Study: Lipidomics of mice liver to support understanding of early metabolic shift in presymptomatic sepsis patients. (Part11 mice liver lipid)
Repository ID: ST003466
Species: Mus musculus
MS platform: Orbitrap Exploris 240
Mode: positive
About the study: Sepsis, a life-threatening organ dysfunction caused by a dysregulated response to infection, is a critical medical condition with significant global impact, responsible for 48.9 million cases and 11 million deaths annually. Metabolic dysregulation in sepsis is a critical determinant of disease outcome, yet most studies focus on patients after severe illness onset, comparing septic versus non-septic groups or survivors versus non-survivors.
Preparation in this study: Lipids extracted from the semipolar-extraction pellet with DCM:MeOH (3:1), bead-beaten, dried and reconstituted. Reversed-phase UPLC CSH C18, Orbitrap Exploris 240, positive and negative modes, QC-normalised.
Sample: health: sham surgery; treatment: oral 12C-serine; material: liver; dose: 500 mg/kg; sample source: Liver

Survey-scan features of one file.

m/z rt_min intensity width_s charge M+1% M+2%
656.596 14.11 3.1e6 4 1 50 10
996.309 14.13 1.4e7 4 1 98 96
1176.210 14.15 1.6e7 4 1 110 -
1232.273 14.15 6.2e6 4 1 114 -
832.240 14.16 8.6e6 4 - - -
833.241 14.16 7.3e6 3 1 81 42
966.226 14.18 1.1e7 3 1 88 85
1294.364 14.20 2.5e8 3 1 123 -
1350.427 14.20 2.6e7 3 1 130 -
202.078 14.20 8.3e6 4 1 11 -
1322.395 14.20 6.7e6 3 1 125 -
1336.402 14.21 4.5e6 4 1 121 -
815.700 14.22 9.4e6 5 1 49 15
619.527 14.26 1.8e7 4 1 40 10
614.572 14.26 7.8e6 4 1 42 10
1216.065 14.26 6.0e6 3 1 84 32
635.501 14.26 5.9e6 4 1 38 12
579.535 14.26 5.0e6 4 1 38 9
647.459 14.27 5.4e6 4 1 46 13
1056.275 14.29 5.9e6 5 1 103 94
1114.354 14.30 6.2e7 4 1 107 106
1171.418 14.30 5.4e6 4 1 99 61
1170.417 14.30 4.6e6 4 - - -
744.592 14.32 1.6e7 4 1 53 14
749.548 14.32 8.8e6 4 1 60 18
772.624 14.32 5.4e6 4 1 61 17
800.655 14.32 4.3e6 3 1 62 17
765.522 14.32 4.1e6 4 1 49 19
1131.295 14.32 3.5e6 4 1 94 66
1130.294 14.32 3.1e6 4 - - -
786.640 14.32 3.0e6 4 1 62 18
727.566 14.32 3.0e6 5 1 58 17
648.629 14.37 4.6e7 4 1 48 11
670.611 14.37 3.1e7 5 1 44 11
721.718 14.37 1.5e7 4 1 53 14
630.618 14.37 1.2e7 4 1 48 11
686.585 14.37 4.5e6 5 1 49 14
707.703 14.37 3.0e6 5 1 53 15
622.614 14.40 1.0e7 4 1 46 10
644.595 14.40 7.9e6 5 1 44 12
695.703 14.40 3.5e6 4 1 49 11
604.603 14.40 3.4e6 4 1 45 11
1266.261 14.43 3.4e6 14 1 125 -
1368.384 14.44 1.7e8 3 1 128 -
1424.446 14.44 2.1e7 3 1 140 -
1396.410 14.44 6.5e6 3 1 117 -
1056.276 14.44 4.0e6 5 1 105 104
1070.329 14.45 9.2e6 3 1 105 100
1410.421 14.45 3.2e6 4 1 133 -
906.259 14.55 4.1e6 4 - - -
907.260 14.55 3.8e6 4 1 85 52
269.226 14.57 6.8e7 4 1 22 2
1188.373 14.59 4.1e7 3 1 115 -
1244.436 14.59 5.4e6 4 1 116 -
1206.300 14.62 2.9e6 6 1 97 90
1442.403 14.67 9.0e7 4 1 137 -
1498.465 14.67 4.3e6 4 1 113 -
1470.429 14.67 2.8e6 4 1 130 -
1144.347 14.74 4.2e6 4 1 110 -
647.559 14.76 9.4e6 5 1 42 10
642.603 14.76 4.3e6 3 1 44 10
663.533 14.76 3.3e6 5 1 41 14
1262.393 14.84 2.7e7 3 1 118 -
1319.456 14.84 3.5e6 3 1 110 79
672.627 14.89 3.6e6 4 1 45 11
650.645 14.89 3.5e6 5 1 48 11
772.685 14.94 1.4e7 21 1 53 14
699.596 14.94 1.3e7 7 1 46 13
721.578 14.94 9.4e6 9 1 46 13
737.546 14.94 2.7e6 25 1 44 19
812.655 15.07 4.5e7 4 1 60 19
1337.412 15.07 2.4e7 4 1 107 80
817.610 15.07 2.1e7 5 1 55 16
1336.411 15.07 1.8e7 4 - - -
868.717 15.07 1.1e7 5 1 65 22
833.584 15.07 7.6e6 5 1 64 25
854.702 15.07 7.3e6 5 1 64 20
795.628 15.07 4.8e6 4 1 58 21
840.686 15.08 8.8e6 5 1 58 19
1467.006 15.22 4.7e6 4 1 93 46
1410.430 15.27 1.2e7 3 1 136 -
1484.449 15.47 5.5e6 3 1 142 -
915.265 15.57 4.5e6 4 2 167 -
868.739 15.57 3.0e6 5 1 58 21
899.710 15.61 3.5e6 5 1 57 21
894.754 15.62 6.0e6 5 1 63 26
944.770 15.64 6.3e6 5 1 64 26
949.726 15.64 3.4e6 5 1 67 23
965.699 15.64 2.9e6 5 1 71 33
952.274 15.72 4.6e6 3 2 180 -
844.739 15.82 6.2e6 6 1 60 18
849.694 15.82 3.0e6 5 1 60 18
875.710 15.84 8.7e6 7 1 58 19
891.684 15.84 4.9e6 7 1 64 25
870.754 15.85 1.8e7 7 1 60 22
912.801 15.85 3.1e6 7 1 64 25
989.283 15.86 5.0e6 3 2 172 -
896.770 15.88 3.6e7 5 1 65 28
901.725 15.88 1.3e7 5 1 66 23
952.833 15.88 1.2e7 5 1 60 24
917.699 15.88 7.7e6 4 1 60 28
926.816 15.88 6.8e6 8 1 60 20
924.800 15.88 5.8e6 5 1 64 -
938.817 15.88 5.6e6 5 1 70 30
700.628 15.91 8.9e6 9 1 48 14
920.770 15.92 2.0e7 4 1 62 -
756.690 15.92 8.1e6 8 1 51 15
925.726 15.92 7.6e6 4 1 66 -
976.832 15.92 6.9e6 4 1 68 -
941.700 15.92 5.5e6 5 1 66 -
705.583 15.92 5.1e6 11 1 51 -
962.817 15.92 3.3e6 4 1 67 -
728.659 15.92 2.8e6 9 1 41 13
946.786 15.93 1.0e7 4 1 70 -
951.741 15.93 4.1e6 4 1 67 21
1002.848 15.93 3.5e6 4 1 69 30
967.715 15.93 3.1e6 4 1 72 35
1026.793 15.99 7.1e6 4 2 143 -
1026.293 15.99 3.4e6 4 - - -
896.770 16.05 8.5e6 5 1 63 -
922.786 16.05 8.5e6 5 1 64 -
901.726 16.05 4.7e6 4 1 59 -
927.741 16.05 4.2e6 5 1 65 22
952.832 16.05 3.6e6 5 1 68 -
978.848 16.05 3.1e6 5 1 68 30
943.715 16.05 3.0e6 5 1 58 30
917.700 16.05 3.0e6 4 1 66 -
820.739 16.09 3.3e6 5 1 57 20
846.754 16.11 2.2e7 5 1 60 21
851.710 16.11 9.2e6 4 1 56 17
867.684 16.11 4.4e6 4 1 57 25
888.802 16.11 3.8e6 4 1 63 24
902.815 16.12 9.6e6 5 1 55 18
1063.302 16.12 3.5e6 3 2 188 -
877.725 16.14 2.5e7 5 1 58 19
893.700 16.14 1.0e7 6 1 61 27
872.770 16.15 1.2e8 4 1 61 20
928.832 16.15 3.3e7 5 1 69 23
914.817 16.15 1.7e7 5 1 63 21
202.078 16.15 3.5e6 5 1 12 -
898.785 16.16 8.2e7 4 1 65 -
954.848 16.16 2.2e7 4 1 73 28
903.741 16.16 1.6e7 5 1 64 21
940.833 16.16 1.1e7 4 1 64 30
926.816 16.16 9.6e6 5 1 61 -
919.715 16.17 7.9e6 5 1 59 28
922.785 16.19 7.6e6 5 1 63 -
927.742 16.19 3.1e6 4 1 63 -
948.801 16.19 3.1e6 6 1 79 -
978.848 16.19 2.8e6 4 1 72 -
924.800 16.21 5.4e6 6 1 61 -
834.753 16.35 8.6e6 3 1 55 18
850.728 16.35 3.5e6 3 1 60 23
1137.821 16.35 2.9e6 3 2 141 -
829.798 16.36 1.7e7 4 1 55 16
885.861 16.36 8.0e6 4 1 60 18
871.845 16.36 3.3e6 4 1 57 21
822.754 16.37 2.9e6 5 1 65 23
853.726 16.39 5.8e6 5 1 61 19
890.817 16.39 3.8e6 5 1 56 25
848.770 16.41 2.6e7 4 1 57 18
895.715 16.41 8.8e6 5 1 64 28
874.786 16.42 1.2e8 4 1 61 22
930.848 16.42 3.7e7 4 1 64 21
879.741 16.42 2.4e7 5 1 60 22
916.833 16.42 1.7e7 4 1 59 21
928.832 16.42 8.8e6 4 1 55 -
202.078 16.42 3.7e6 5 1 14 -
900.801 16.43 6.0e7 5 1 62 -
956.864 16.43 1.6e7 5 1 66 28
942.848 16.43 7.8e6 5 1 64 33
905.757 16.44 1.1e7 5 1 65 23
926.817 16.44 5.6e6 5 1 64 -
921.731 16.45 5.0e6 6 1 65 29
855.741 16.66 3.0e6 4 1 63 18
876.801 16.67 2.4e7 4 1 60 22
932.864 16.67 1.2e7 5 1 64 22
881.757 16.67 1.0e7 5 1 56 19
850.786 16.67 7.4e6 4 1 57 20
897.731 16.67 4.5e6 5 1 61 25
918.848 16.67 4.3e6 5 1 71 22
906.847 16.67 4.1e6 4 1 55 18
902.817 16.68 1.3e7 5 1 68 -
958.880 16.68 6.5e6 5 1 68 25
907.772 16.68 5.7e6 5 1 62 20
928.832 16.69 3.3e6 4 1 71 -
202.078 18.95 2.8e6 3 1 8 -
388.394 20.98 2.9e6 367 1 28 -
